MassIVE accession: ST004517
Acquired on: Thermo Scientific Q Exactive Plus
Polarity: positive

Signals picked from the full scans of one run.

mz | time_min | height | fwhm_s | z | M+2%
98.5119 | 0.25 | 2.9e6 | 19 | - | -
88.0756 | 0.27 | 1.9e6 | 13 | - | -
88.0756 | 0.31 | 2.0e6 | 3 | - | -
118.0860 | 0.32 | 2.9e6 | 4 | - | -
114.0911 | 0.32 | 2.4e6 | 4 | - | -
158.9611 | 0.32 | 1.0e6 | 4 | - | -
158.9611 | 0.38 | 1.0e6 | 3 | - | -
88.0756 | 0.44 | 2.0e6 | 13 | - | -
118.0860 | 0.46 | 2.8e6 | 18 | - | -
158.9612 | 0.50 | 1.0e6 | 11 | - | -
83.5357 | 0.62 | 1.6e6 | 3 | - | -
138.1074 | 0.62 | 5.7e5 | 4 | - | -
300.1599 | 0.63 | 8.2e5 | 4 | - | -
245.2334 | 0.63 | 7.8e5 | 5 | - | -
210.1285 | 0.63 | 6.0e5 | 4 | - | -
95.0436 | 0.65 | 3.4e6 | 2 | - | -
228.6136 | 0.65 | 2.9e6 | 5 | 2 | -
142.0735 | 0.65 | 9.4e5 | 5 | - | -
142.5894 | 0.65 | 7.0e5 | 2 | - | -
216.1341 | 0.65 | 6.4e5 | 3 | - | -
200.6129 | 0.65 | 5.3e5 | 3 | - | -
141.0507 | 0.66 | 2.5e6 | 4 | - | -
142.0347 | 0.66 | 8.9e5 | 4 | - | -
187.0561 | 0.66 | 6.5e5 | 4 | - | -
114.0217 | 0.66 | 6.3e5 | 4 | - | -
99.5310 | 0.67 | 4.3e6 | 3 | - | -
101.0250 | 0.67 | 4.2e6 | 4 | - | -
92.0426 | 0.67 | 4.0e6 | 4 | - | -
423.9540 | 0.67 | 4.0e6 | 2 | - | -
239.9663 | 0.67 | 3.8e6 | 3 | - | -
102.0912 | 0.67 | 3.4e6 | 4 | - | -
105.0031 | 0.67 | 3.4e6 | 4 | - | -
167.0126 | 0.67 | 3.1e6 | 4 | - | -
182.9619 | 0.67 | 3.0e6 | 3 | - | -
118.0347 | 0.67 | 3.0e6 | 4 | - | -
143.9967 | 0.67 | 2.9e6 | 4 | - | -
205.1545 | 0.67 | 2.6e6 | 7 | - | -
268.9475 | 0.67 | 2.5e6 | 3 | - | -
286.9580 | 0.67 | 2.5e6 | 3 | - | -
124.0409 | 0.67 | 2.4e6 | 4 | - | -
84.0377 | 0.67 | 2.1e6 | 4 | - | -
260.0100 | 0.67 | 2.1e6 | 3 | - | -
257.9768 | 0.67 | 2.1e6 | 3 | - | -
218.1085 | 0.67 | 2.0e6 | 4 | - | -
216.9504 | 0.67 | 2.0e6 | 3 | - | -
424.9551 | 0.67 | 2.0e6 | 2 | - | -
171.0432 | 0.67 | 1.9e6 | 3 | - | -
92.0439 | 0.67 | 1.9e6 | 4 | - | -
309.9741 | 0.67 | 1.9e6 | 2 | - | -
283.0257 | 0.67 | 1.9e6 | 3 | 1 | 45
400.9384 | 0.67 | 1.8e6 | 2 | - | -
425.9512 | 0.67 | 1.7e6 | 2 | - | -
87.9935 | 0.67 | 1.6e6 | 3 | - | -
198.9396 | 0.67 | 1.6e6 | 3 | - | -
337.9690 | 0.67 | 1.6e6 | 2 | - | -
81.5207 | 0.67 | 1.6e6 | 4 | - | -
288.9553 | 0.67 | 1.5e6 | 2 | - | -
170.0459 | 0.67 | 1.2e6 | 4 | - | -
245.9944 | 0.67 | 1.2e6 | 4 | - | -
156.0140 | 0.67 | 1.2e6 | 4 | - | -
128.5193 | 0.67 | 1.2e6 | 3 | - | -
355.9794 | 0.67 | 1.1e6 | 2 | - | -
102.0730 | 0.67 | 1.0e6 | 4 | - | -
270.9448 | 0.67 | 9.9e5 | 3 | - | -
287.9590 | 0.67 | 9.8e5 | 3 | - | -
401.9392 | 0.67 | 9.7e5 | 2 | - | -
140.5257 | 0.67 | 9.6e5 | 3 | - | -
149.5972 | 0.67 | 9.1e5 | 4 | - | -
145.7414 | 0.67 | 8.9e5 | 4 | - | -
100.5475 | 0.67 | 8.2e5 | 4 | - | -
93.0677 | 0.67 | 7.8e5 | 4 | - | -
298.1870 | 0.67 | 7.1e5 | 4 | - | -
104.0489 | 0.67 | 6.8e5 | 2 | - | -
95.5453 | 0.67 | 6.3e5 | 4 | - | -
165.0508 | 0.67 | 6.2e5 | 3 | - | -
198.6029 | 0.67 | 5.0e5 | 5 | - | -
239.5980 | 0.67 | 4.9e5 | 3 | - | -
107.0006 | 0.67 | 4.8e5 | 3 | - | -
97.4240 | 0.67 | 4.8e5 | 2 | - | -
219.1701 | 0.68 | 3.6e6 | 4 | - | -
98.0963 | 0.68 | 3.1e6 | 4 | - | -
115.0808 | 0.68 | 2.8e6 | 4 | - | -
109.5825 | 0.68 | 2.3e6 | 3 | - | -
140.1068 | 0.68 | 2.0e6 | 4 | - | -
104.1198 | 0.68 | 1.9e6 | 4 | - | -
149.9526 | 0.68 | 1.7e6 | 3 | - | -
91.0703 | 0.68 | 1.6e6 | 5 | - | -
303.0883 | 0.68 | 1.5e6 | 3 | - | -
145.1334 | 0.68 | 1.3e6 | 4 | - | -
140.0274 | 0.68 | 1.3e6 | 3 | - | -
174.1599 | 0.68 | 1.2e6 | 3 | - | -
160.1443 | 0.68 | 1.1e6 | 4 | - | -
247.1651 | 0.68 | 1.1e6 | 4 | - | -
182.1173 | 0.68 | 9.1e5 | 2 | - | -
285.0779 | 0.68 | 9.1e5 | 2 | - | -
144.1494 | 0.68 | 8.8e5 | 3 | - | -
164.1059 | 0.68 | 7.6e5 | 4 | - | -
187.0753 | 0.68 | 7.4e5 | 2 | - | -
131.1289 | 0.68 | 7.3e5 | 4 | - | -
147.1490 | 0.68 | 7.1e5 | 3 | - | -
234.1810 | 0.68 | 5.5e5 | 3 | - | -
129.5759 | 0.69 | 3.7e6 | 3 | - | -
204.1340 | 0.69 | 3.1e6 | 3 | - | -
167.1102 | 0.69 | 3.0e6 | 2 | - | -
196.6050 | 0.69 | 2.1e6 | 3 | - | -
129.1384 | 0.69 | 2.0e6 | 6 | - | -
261.1555 | 0.69 | 1.6e6 | 3 | - | -
159.1491 | 0.69 | 1.4e6 | 3 | - | -
234.1447 | 0.69 | 1.2e6 | 3 | - | -
138.5812 | 0.69 | 1.1e6 | 3 | - | -
80.0497 | 0.69 | 4.6e5 | 7 | - | -
218.1498 | 0.71 | 3.8e6 | 3 | - | -
471.2177 | 0.71 | 3.7e6 | 3 | - | -
227.1074 | 0.71 | 3.5e6 | 3 | - | -
279.1546 | 0.71 | 3.3e6 | 2 | - | -
129.1020 | 0.71 | 2.9e6 | 3 | - | -
276.1551 | 0.71 | 2.7e6 | 3 | - | -
351.1757 | 0.71 | 2.5e6 | 2 | - | -
173.1647 | 0.71 | 2.4e6 | 3 | - | -
389.1661 | 0.71 | 2.1e6 | 2 | - | -
347.2285 | 0.71 | 2.0e6 | 2 | - | -
215.0874 | 0.71 | 2.0e6 | 3 | - | -
191.1388 | 0.71 | 2.0e6 | 3 | - | -
217.6104 | 0.71 | 1.9e6 | 3 | - | -
248.1603 | 0.71 | 1.7e6 | 3 | - | -
160.0842 | 0.71 | 1.7e6 | 4 | - | -
161.1284 | 0.71 | 1.6e6 | 4 | - | -
182.0972 | 0.71 | 1.5e6 | 2 | - | -
123.0782 | 0.71 | 1.5e6 | 2 | - | -
173.1283 | 0.71 | 1.4e6 | 3 | - | -
434.2126 | 0.71 | 1.4e6 | 2 | - | -
123.5940 | 0.71 | 1.2e6 | 2 | - | -
295.1497 | 0.71 | 1.1e6 | 7 | - | -
195.0869 | 0.71 | 1.1e6 | 2 | - | -
265.1392 | 0.71 | 1.0e6 | 4 | - | -
159.1127 | 0.71 | 9.9e5 | 3 | - | -
198.0871 | 0.71 | 9.6e5 | 3 | - | -
114.0730 | 0.71 | 6.9e5 | 3 | - | -
212.1025 | 0.71 | 6.8e5 | 2 | - | -
203.5947 | 0.71 | 6.6e5 | 4 | - | -
93.0438 | 0.71 | 4.9e5 | 5 | - | -
194.6074 | 0.71 | 4.8e5 | 4 | - | -
170.0923 | 0.72 | 2.4e6 | 3 | - | -
337.1712 | 0.72 | 2.3e6 | 6 | - | -
168.0767 | 0.72 | 2.0e6 | 3 | - | -
157.0738 | 0.72 | 1.2e6 | 2 | - | -
176.1163 | 0.72 | 1.0e6 | 3 | - | -
285.1190 | 0.72 | 9.8e5 | 6 | - | -
447.2557 | 0.72 | 8.7e5 | 5 | - | -
190.1565 | 0.72 | 7.6e5 | 4 | - | -
287.1458 | 0.72 | 7.2e5 | 2 | - | -
211.1422 | 0.72 | 4.8e5 | 3 | - | -
200.1755 | 0.73 | 2.1e6 | 3 | - | -
273.1202 | 0.73 | 1.3e6 | 6 | - | -
284.1365 | 0.74 | 3.3e6 | 4 | - | -
114.5888 | 0.74 | 3.1e6 | 3 | - | -
203.1390 | 0.74 | 2.9e6 | 4 | - | -
122.0709 | 0.74 | 2.7e6 | 3 | - | -
169.0971 | 0.74 | 2.5e6 | 5 | - | -
243.0741 | 0.74 | 1.8e6 | 3 | - | -
84.9113 | 0.74 | 1.4e6 | 3 | - | -
181.1334 | 0.74 | 1.3e6 | 2 | - | -
260.1968 | 0.74 | 1.1e6 | 3 | - | -
152.0705 | 0.74 | 8.1e5 | 8 | - | -
180.0865 | 0.75 | 4.3e6 | 6 | - | -
273.1440 | 0.75 | 4.3e6 | 3 | - | -
122.5862 | 0.75 | 3.5e6 | 3 | - | -
199.1074 | 0.75 | 3.0e6 | 2 | - | -
108.5706 | 0.75 | 2.7e6 | 3 | - | -
144.1256 | 0.75 | 2.7e6 | 3 | - | -
277.1503 | 0.75 | 2.5e6 | 3 | - | -
224.1391 | 0.75 | 2.5e6 | 4 | - | -
241.0308 | 0.75 | 2.1e6 | 4 | - | -
328.1861 | 0.75 | 1.9e6 | 4 | - | -
323.1444 | 0.75 | 1.8e6 | 6 | - | -
99.5835 | 0.75 | 1.7e6 | 3 | - | -
215.1263 | 0.75 | 1.6e6 | 9 | - | -
233.1242 | 0.75 | 1.6e6 | 4 | - | -
232.1653 | 0.75 | 1.5e6 | 6 | - | -
131.5733 | 0.75 | 1.4e6 | 4 | - | -
336.1396 | 0.75 | 1.4e6 | 2 | - | -
194.1210 | 0.75 | 1.2e6 | 5 | - | -
145.0969 | 0.75 | 1.1e6 | 4 | - | -
87.0678 | 0.75 | 7.6e5 | 6 | - | -
288.1187 | 0.75 | 7.6e5 | 6 | - | -
383.2282 | 0.77 | 4.1e6 | 3 | - | -
223.1439 | 0.77 | 3.9e6 | 3 | - | -
217.1545 | 0.77 | 3.2e6 | 3 | - | -
319.1498 | 0.77 | 3.1e6 | 5 | - | -
333.1651 | 0.77 | 3.0e6 | 3 | - | -
116.0340 | 0.77 | 3.0e6 | 3 | - | -
287.1597 | 0.77 | 2.8e6 | 3 | - | -
230.1026 | 0.77 | 2.6e6 | 7 | - | -
192.1177 | 0.77 | 2.4e6 | 3 | - | -
268.1023 | 0.77 | 1.7e6 | 5 | - | -
317.1702 | 0.77 | 1.6e6 | 3 | - | -
248.0874 | 0.77 | 1.5e6 | 4 | - | -
231.1448 | 0.77 | 1.3e6 | 3 | - | -
221.0765 | 0.77 | 1.2e6 | 3 | - | -
298.1757 | 0.77 | 1.2e6 | 5 | - | -
338.1550 | 0.77 | 1.1e6 | 3 | - | -
136.5893 | 0.77 | 9.9e5 | 3 | - | -
194.1021 | 0.77 | 9.5e5 | 5 | - | -
254.1496 | 0.77 | 7.9e5 | 3 | - | -
344.1810 | 0.77 | 7.4e5 | 5 | - | -
105.0676 | 0.78 | 4.2e6 | 3 | - | -
381.0787 | 0.78 | 4.0e6 | 3 | - | -
198.0846 | 0.78 | 3.8e6 | 2 | - | -
191.0660 | 0.78 | 3.3e6 | 3 | - | -
156.1131 | 0.78 | 2.9e6 | 3 | - | -
98.0599 | 0.78 | 2.1e6 | 6 | - | -
234.1081 | 0.78 | 2.1e6 | 3 | - | -
177.1002 | 0.78 | 2.1e6 | 2 | - | -
114.0547 | 0.78 | 2.0e6 | 8 | - | -
163.9776 | 0.78 | 2.0e6 | 3 | - | -
181.1075 | 0.78 | 1.7e6 | 3 | - | -
116.0836 | 0.78 | 1.6e6 | 2 | - | -
109.0758 | 0.78 | 1.5e6 | 4 | - | -
358.1969 | 0.78 | 1.3e6 | 4 | - | -
270.0996 | 0.78 | 1.2e6 | 5 | - | -
422.1696 | 0.78 | 1.1e6 | 4 | - | -
147.5997 | 0.78 | 1.1e6 | 4 | - | -
208.0812 | 0.78 | 7.0e5 | 3 | - | -
326.1442 | 0.78 | 5.8e5 | 3 | - | -
490.1755 | 0.79 | 4.1e6 | 3 | - | -
187.0711 | 0.79 | 4.1e6 | 3 | - | -
262.1031 | 0.79 | 4.0e6 | 4 | - | -
301.1502 | 0.79 | 3.3e6 | 6 | - | -
206.1021 | 0.79 | 3.1e6 | 7 | - | -
178.0708 | 0.79 | 2.9e6 | 4 | - | -
248.1129 | 0.79 | 2.6e6 | 4 | - | -
145.0493 | 0.79 | 2.5e6 | 4 | - | -
268.1650 | 0.79 | 2.4e6 | 4 | - | -
221.1129 | 0.79 | 2.3e6 | 4 | - | -
270.1178 | 0.79 | 2.3e6 | 3 | - | -
248.1237 | 0.79 | 2.3e6 | 3 | - | -
207.0973 | 0.79 | 2.3e6 | 3 | - | -
282.1179 | 0.79 | 2.2e6 | 6 | - | -
208.1178 | 0.79 | 2.1e6 | 3 | - | -
206.0658 | 0.79 | 2.1e6 | 3 | - | -
101.0708 | 0.79 | 1.8e6 | 3 | - | -
206.1518 | 0.79 | 1.7e6 | 3 | - | -
308.1340 | 0.79 | 1.4e6 | 4 | - | -
254.1132 | 0.79 | 1.4e6 | 3 | - | -
149.0575 | 0.79 | 1.4e6 | 3 | - | -
256.1022 | 0.79 | 1.4e6 | 3 | - | -
117.1021 | 0.79 | 1.3e6 | 3 | - | -
301.1394 | 0.79 | 1.2e6 | 7 | - | -
345.1652 | 0.79 | 1.1e6 | 4 | - | -
303.1655 | 0.79 | 9.1e5 | 3 | - | -
309.1287 | 0.79 | 8.1e5 | 3 | - | -
339.1393 | 0.79 | 4.6e5 | 3 | - | -
192.0863 | 0.80 | 4.4e6 | 3 | - | -
97.0283 | 0.80 | 3.9e6 | 4 | - | -
280.1025 | 0.80 | 3.1e6 | 3 | - | -
220.1178 | 0.80 | 2.8e6 | 5 | - | -
239.1388 | 0.80 | 2.5e6 | 6 | - | -
143.1178 | 0.80 | 2.4e6 | 4 | - | -
127.0388 | 0.80 | 2.3e6 | 7 | - | -
202.1071 | 0.80 | 2.1e6 | 3 | - | -
163.0601 | 0.80 | 2.0e6 | 5 | - | -
184.1079 | 0.80 | 1.4e6 | 6 | - | -
250.0921 | 0.80 | 1.4e6 | 3 | - | -
218.1133 | 0.80 | 1.3e6 | 4 | - | -
349.1348 | 0.80 | 1.2e6 | 3 | - | -
438.1713 | 0.80 | 7.6e5 | 3 | - | -
319.1246 | 0.80 | 6.1e5 | 3 | - | -
244.0793 | 0.81 | 4.3e6 | 3 | - | -
249.1078 | 0.81 | 4.2e6 | 3 | - | -
255.1448 | 0.81 | 4.2e6 | 3 | - | -
220.0815 | 0.81 | 3.7e6 | 4 | - | -
292.1023 | 0.81 | 3.1e6 | 3 | - | -
457.1656 | 0.81 | 2.8e6 | 2 | - | -
183.1126 | 0.81 | 2.7e6 | 5 | - | -
366.1392 | 0.81 | 2.3e6 | 3 | - | -
191.1024 | 0.81 | 2.2e6 | 3 | - | -
269.1129 | 0.81 | 2.0e6 | 4 | - | -
198.0873 | 0.81 | 2.0e6 | 5 | - | -
200.0915 | 0.81 | 1.8e6 | 4 | - | -
264.1077 | 0.81 | 1.7e6 | 4 | - | -
314.1081 | 0.81 | 5.8e5 | 3 | - | -
96.0442 | 0.82 | 4.0e6 | 3 | - | -
276.1552 | 0.82 | 3.5e6 | 3 | - | -
341.1550 | 0.82 | 3.4e6 | 4 | - | -
140.0704 | 0.82 | 3.3e6 | 2 | - | -
201.0866 | 0.82 | 3.2e6 | 3 | - | -
288.1074 | 0.82 | 2.3e6 | 3 | - | -
306.1292 | 0.82 | 2.0e6 | 3 | - | -
293.1704 | 0.82 | 1.9e6 | 2 | - | -
259.0921 | 0.82 | 1.5e6 | 4 | - | -
249.1442 | 0.82 | 1.4e6 | 8 | - | -
291.1183 | 0.82 | 1.2e6 | 5 | - | -
105.0677 | 0.83 | 3.2e6 | 3 | - | -
194.0480 | 0.83 | 3.2e6 | 3 | - | -
263.1600 | 0.83 | 3.0e6 | 3 | - | -
278.1233 | 0.83 | 2.9e6 | 4 | - | -
285.1441 | 0.83 | 2.8e6 | 3 | - | -
252.1703 | 0.83 | 2.8e6 | 4 | - | -
234.1334 | 0.83 | 2.1e6 | 4 | - | -
263.1234 | 0.83 | 1.9e6 | 3 | - | -
364.1344 | 0.83 | 1.8e6 | 3 | - | -
367.1340 | 0.83 | 1.6e6 | 5 | - | -
135.0914 | 0.83 | 1.2e6 | 5 | - | -
112.0755 | 0.83 | 1.2e6 | 4 | - | -
448.2028 | 0.83 | 1.2e6 | 2 | - | -
235.1187 | 0.85 | 4.3e6 | 2 | - | -
188.1152 | 0.85 | 4.3e6 | 3 | - | -
321.1288 | 0.85 | 4.3e6 | 3 | - | -
409.1816 | 0.85 | 4.0e6 | 2 | - | -
149.1072 | 0.85 | 4.0e6 | 2 | - | -
304.1499 | 0.85 | 3.9e6 | 3 | - | -
261.1442 | 0.85 | 3.9e6 | 3 | - | -
166.0720 | 0.85 | 3.9e6 | 2 | - | -
276.1076 | 0.85 | 3.7e6 | 3 | - | -
102.0911 | 0.85 | 3.7e6 | 3 | - | -
291.1909 | 0.85 | 3.6e6 | 2 | - | -
260.1966 | 0.85 | 3.6e6 | 3 | - | -
217.1546 | 0.85 | 3.6e6 | 7 | - | -
290.1341 | 0.85 | 3.6e6 | 3 | - | -
246.1447 | 0.85 | 3.6e6 | 3 | - | -
188.0915 | 0.85 | 3.4e6 | 3 | - | -
351.1755 | 0.85 | 3.4e6 | 3 | - | -
334.1602 | 0.85 | 3.4e6 | 3 | - | -
158.0923 | 0.85 | 3.3e6 | 2 | - | -
315.1768 | 0.85 | 3.3e6 | 2 | - | -
297.1440 | 0.85 | 3.1e6 | 3 | - | -
257.1129 | 0.85 | 3.0e6 | 3 | - | -
174.1123 | 0.85 | 3.0e6 | 2 | - | -
95.0490 | 0.85 | 3.0e6 | 2 | - | -
291.1546 | 0.85 | 3.0e6 | 3 | - | -
376.1706 | 0.85 | 2.9e6 | 2 | - | -
277.1392 | 0.85 | 2.9e6 | 3 | - | -
307.1495 | 0.85 | 2.9e6 | 5 | - | -
257.1493 | 0.85 | 2.8e6 | 3 | - | -
275.1235 | 0.85 | 2.8e6 | 3 | - | -
244.1292 | 0.85 | 2.8e6 | 4 | - | -
232.1178 | 0.85 | 2.7e6 | 3 | - | -
310.1757 | 0.85 | 2.7e6 | 2 | - | -
286.1398 | 0.85 | 2.6e6 | 3 | - | -
226.1182 | 0.85 | 2.6e6 | 4 | - | -
231.1339 | 0.85 | 2.6e6 | 3 | - | -
240.0863 | 0.85 | 2.6e6 | 2 | - | -
212.0916 | 0.85 | 2.6e6 | 2 | - | -
207.0796 | 0.85 | 2.5e6 | 2 | - | -
237.1228 | 0.85 | 2.4e6 | 2 | - | -
234.0971 | 0.85 | 2.4e6 | 7 | - | -
264.1440 | 0.85 | 2.3e6 | 7 | - | -
303.1183 | 0.85 | 2.3e6 | 3 | - | -
266.1859 | 0.85 | 2.3e6 | 2 | - | -
188.1279 | 0.85 | 2.3e6 | 3 | - | -
318.1292 | 0.85 | 2.3e6 | 3 | - | -
361.1709 | 0.85 | 2.3e6 | 3 | - | -
256.0923 | 0.85 | 2.2e6 | 4 | - | -
269.1493 | 0.85 | 2.2e6 | 2 | - | -
362.1551 | 0.85 | 2.1e6 | 2 | - | -
142.0861 | 0.85 | 2.1e6 | 3 | - | -
158.0810 | 0.85 | 2.1e6 | 3 | - | -
200.1026 | 0.85 | 2.1e6 | 4 | - | -
260.1240 | 0.85 | 2.1e6 | 3 | - | -
381.1863 | 0.85 | 2.1e6 | 2 | - | -
341.1340 | 0.85 | 2.1e6 | 3 | - | -
201.1231 | 0.85 | 2.1e6 | 4 | - | -
408.1970 | 0.85 | 2.0e6 | 3 | - | -
262.1286 | 0.85 | 2.0e6 | 3 | - | -
258.1083 | 0.85 | 1.9e6 | 5 | - | -
253.1180 | 0.85 | 1.9e6 | 3 | - | -
192.0324 | 0.85 | 1.9e6 | 2 | - | -
160.1462 | 0.85 | 1.9e6 | 3 | - | -
375.1756 | 0.85 | 1.9e6 | 3 | - | -
184.0603 | 0.85 | 1.9e6 | 2 | - | -
211.1076 | 0.85 | 1.8e6 | 5 | - | -
129.1020 | 0.85 | 1.8e6 | 3 | - | -
253.1544 | 0.85 | 1.7e6 | 3 | - | -
216.1231 | 0.85 | 1.7e6 | 2 | - | -
306.1656 | 0.85 | 1.7e6 | 3 | - | -
197.0934 | 0.85 | 1.7e6 | 2 | - | -
272.1127 | 0.85 | 1.6e6 | 3 | - | -
371.1460 | 0.85 | 1.6e6 | 3 | - | -
288.1914 | 0.85 | 1.5e6 | 2 | - | -
247.1649 | 0.85 | 1.5e6 | 5 | - | -
272.1238 | 0.85 | 1.5e6 | 4 | - | -
274.1393 | 0.85 | 1.5e6 | 5 | - | -
538.2232 | 0.85 | 1.5e6 | 3 | - | -
197.1282 | 0.85 | 1.5e6 | 4 | - | -
333.1764 | 0.85 | 1.5e6 | 5 | - | -
357.1652 | 0.85 | 1.4e6 | 4 | - | -
383.1470 | 0.85 | 1.4e6 | 4 | - | -
214.1182 | 0.85 | 1.4e6 | 2 | - | -
172.0966 | 0.85 | 1.4e6 | 5 | - | -
274.1031 | 0.85 | 1.4e6 | 3 | - | -
185.0918 | 0.85 | 1.4e6 | 3 | - | -
463.2031 | 0.85 | 1.4e6 | 2 | - | -
242.1133 | 0.85 | 1.3e6 | 6 | - | -
246.0970 | 0.85 | 1.3e6 | 6 | - | -
299.1598 | 0.85 | 1.3e6 | 6 | - | -
184.5817 | 0.85 | 1.3e6 | 3 | - | -
256.1288 | 0.85 | 1.3e6 | 4 | - | -
240.0976 | 0.85 | 1.3e6 | 6 | - | -
347.1557 | 0.85 | 1.3e6 | 4 | - | -
258.0971 | 0.85 | 1.3e6 | 5 | - | -
